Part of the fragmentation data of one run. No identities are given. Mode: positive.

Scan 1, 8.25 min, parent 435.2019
strong (>30%): 435.205
medium (5-30%): 105.070 107.086 119.086 133.101 135.080 157.101 173.096 357.170 403.172

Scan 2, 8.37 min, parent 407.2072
strong (>30%): 161.096 255.138 269.152 283.169 297.148 311.164 329.175 357.170 375.182 389.195

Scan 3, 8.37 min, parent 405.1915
strong (>30%): 107.085 109.065 119.086 147.081 157.101 171.117 267.138 327.160 405.188
medium (5-30%): 121.065

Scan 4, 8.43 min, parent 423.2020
strong (>30%): 107.086 121.101 161.096 225.128 267.138 313.144 423.205
medium (5-30%): 145.101 157.101 391.175

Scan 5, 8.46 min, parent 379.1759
strong (>30%): 171.117 199.112 227.107 241.123 287.128 301.143 301.180 329.175 347.148 379.171

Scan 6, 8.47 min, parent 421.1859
strong (>30%): 105.070 109.065 119.085 145.101 173.096 195.117 199.112 241.122 283.133 311.164

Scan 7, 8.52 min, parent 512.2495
strong (>30%): 95.049 107.086 109.065 135.081 137.060 151.075 161.097 229.123 385.162 445.181

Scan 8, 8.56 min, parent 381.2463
strong (>30%): 381.246
medium (5-30%): 81.070 93.070 105.070 107.086 119.085 121.101 177.127 243.138 271.133

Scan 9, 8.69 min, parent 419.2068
strong (>30%): 171.117 419.210
medium (5-30%): 95.086 107.085 133.101 145.101 157.101 161.096 341.175 387.180

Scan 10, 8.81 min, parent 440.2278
strong (>30%): 104.107 184.074 285.149 313.144 331.154 345.169 373.165 391.177 405.189 423.200

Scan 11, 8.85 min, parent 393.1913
strong (>30%): 199.112 241.123 255.138 283.132 301.143 312.152 315.159 343.154 361.164 393.187

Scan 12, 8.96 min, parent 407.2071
strong (>30%): 264.269 297.148 407.209
medium (5-30%): 95.086 107.086 119.086 255.139 269.153 315.159 329.175

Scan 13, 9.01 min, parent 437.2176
strong (>30%): 93.070 105.070 119.085 133.101 135.080 145.101 157.102 159.080 159.116 437.223

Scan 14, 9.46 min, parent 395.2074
strong (>30%): 95.086 107.086 119.085 133.101 145.101 225.128 243.138 257.154 285.149 345.170

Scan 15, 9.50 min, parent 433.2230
strong (>30%): 93.070 95.086 105.070 107.086 119.086 133.101 145.101 159.117 171.117 433.227

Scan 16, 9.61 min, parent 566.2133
strong (>30%): 566.211
medium (5-30%): 93.070 95.086 107.086 109.065 119.086 145.101 211.148 225.164 438.300

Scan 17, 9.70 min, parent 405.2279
strong (>30%): 81.070 105.070 107.086 119.086 131.086 133.101 135.081 159.117 219.101 405.231

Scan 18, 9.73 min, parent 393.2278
strong (>30%): 95.086 105.070 107.086 121.101 133.101 145.101 149.096 171.117 283.169 343.191

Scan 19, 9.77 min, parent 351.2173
strong (>30%): 107.086 119.086 133.101 171.117 269.154 273.184 301.180 319.194 333.206 351.220

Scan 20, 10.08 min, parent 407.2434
strong (>30%): 93.070 95.086 107.086 109.065 109.101 119.085 121.101 133.101 145.101 159.117

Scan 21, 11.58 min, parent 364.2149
strong (>30%): 265.097
medium (5-30%): 364.215

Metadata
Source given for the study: environmental samples
Acquired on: Q Exactive
Preparation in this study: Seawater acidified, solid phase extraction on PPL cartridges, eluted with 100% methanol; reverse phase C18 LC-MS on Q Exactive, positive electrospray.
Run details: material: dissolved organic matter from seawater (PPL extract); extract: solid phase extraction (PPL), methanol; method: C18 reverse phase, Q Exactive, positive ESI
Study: Lab ETNP 2017 and 2018
